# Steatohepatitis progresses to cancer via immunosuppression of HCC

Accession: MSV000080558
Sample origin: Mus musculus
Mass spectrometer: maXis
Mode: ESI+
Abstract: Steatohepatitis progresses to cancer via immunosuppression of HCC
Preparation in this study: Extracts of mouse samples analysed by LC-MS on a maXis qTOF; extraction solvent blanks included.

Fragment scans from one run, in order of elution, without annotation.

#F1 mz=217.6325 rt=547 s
#m/z	intensidad
81.0727	26.76
95.0869	17.10
97.0668	15.36
131.0017	85.55
132.0638	12.72
140.9946	16.22
149.0117	71.92
167.0220	36.84
176.1244	16.22
183.1192	23.68
197.1170	67.09
206.1241	100.00
207.1429	20.62
208.0717	15.36

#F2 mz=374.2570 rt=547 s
#m/z	intensidad
81.0730	19.81
112.0292	31.40
131.0024	41.06
149.0134	16.91
167.0228	36.72
181.1068	16.91
255.2150	18.84
263.2331	20.78
337.2030	77.29
337.2821	37.21
338.2057	20.78
355.1905	17.87
372.2806	36.72
374.2560	100.00

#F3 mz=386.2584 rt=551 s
#m/z	intensidad
122.0270	4.92
131.0001	7.59
149.0126	13.98
150.0570	4.75
167.0237	6.12
172.1015	9.32
181.1023	11.65
187.1419	4.32
209.1201	9.84
337.2029	16.65
338.2131	4.66
343.1944	6.04
361.2015	8.03
386.2568	100.00

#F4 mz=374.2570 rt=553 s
#m/z	intensidad
81.0724	3.48
109.1032	3.40
131.0018	9.69
149.0121	13.21
167.0259	5.62
197.1149	4.53
206.1232	4.65
245.2234	6.54
263.2362	10.61
264.2374	5.62
319.1934	11.28
337.2047	35.47
338.2066	5.20
374.2580	100.00

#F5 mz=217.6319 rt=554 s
#m/z	intensidad
74.9759	5.58
82.0732	4.44
95.0875	5.12
123.1249	4.21
131.0039	28.93
134.9975	4.10
149.0117	52.64
163.1481	4.21
167.0221	25.85
197.1192	60.50
198.1204	5.69
206.1243	100.00

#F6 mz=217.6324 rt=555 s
#m/z	intensidad
93.0712	9.37
98.0936	6.88
109.1042	28.69
121.1010	6.50
131.0046	19.31
149.0115	54.69
155.0072	8.98
161.1344	7.26
164.9809	7.46
167.0220	33.47
197.1178	100.00
206.1026	8.03
206.1252	58.69
215.1330	8.03

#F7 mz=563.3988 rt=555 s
#m/z	intensidad
131.0027	5.19
149.0133	10.47
209.1195	27.20
263.2344	5.73
337.2054	13.95
343.1911	15.56
355.2184	5.99
374.2563	9.21
374.7556	7.51
383.2502	8.94
386.2592	100.00
386.7620	51.51
387.2641	13.87
413.2196	5.55

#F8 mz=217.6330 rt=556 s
#m/z	intensidad
81.0710	20.04
95.0881	24.10
100.9872	7.89
109.0900	6.98
112.9954	8.56
131.0012	22.07
149.0118	31.76
159.8952	8.33
161.1242	6.53
167.0227	41.21
197.1212	100.00
201.8564	11.04
204.1932	8.33
206.1248	52.05

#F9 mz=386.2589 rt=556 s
#m/z	intensidad
107.0758	3.72
110.1073	3.72
149.0110	20.08
190.9958	4.04
206.9884	3.72
209.1163	9.99
248.1494	5.53
263.2365	6.70
264.2409	5.21
337.2049	10.41
337.2736	4.78
339.2780	4.36
344.2045	5.00
386.2583	100.00

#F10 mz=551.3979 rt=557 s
#m/z	intensidad
184.0706	5.42
197.1191	10.10
206.1263	11.21
263.2310	7.95
319.1919	10.84
337.2019	31.13
337.2786	4.77
338.2047	7.01
355.2159	8.97
374.2571	100.00
374.7612	57.18
375.2607	7.85
394.7159	4.77
551.4003	10.28

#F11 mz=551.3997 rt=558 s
#m/z	intensidad
131.0035	7.29
184.0716	5.53
197.1173	14.64
206.1224	9.83
243.1425	4.49
319.1946	5.08
337.2057	16.85
374.2564	100.00
374.7614	40.48
375.2597	4.88
551.3947	14.32

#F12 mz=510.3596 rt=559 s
#m/z	intensidad
97.1021	5.47
133.0993	7.36
142.0264	89.50
147.1154	11.22
161.1326	14.10
216.0657	6.64
338.3433	9.42
341.3034	16.87
369.3386	100.00
370.3427	22.00
374.2619	13.82
374.7556	6.10
492.3438	20.64
510.3562	73.34
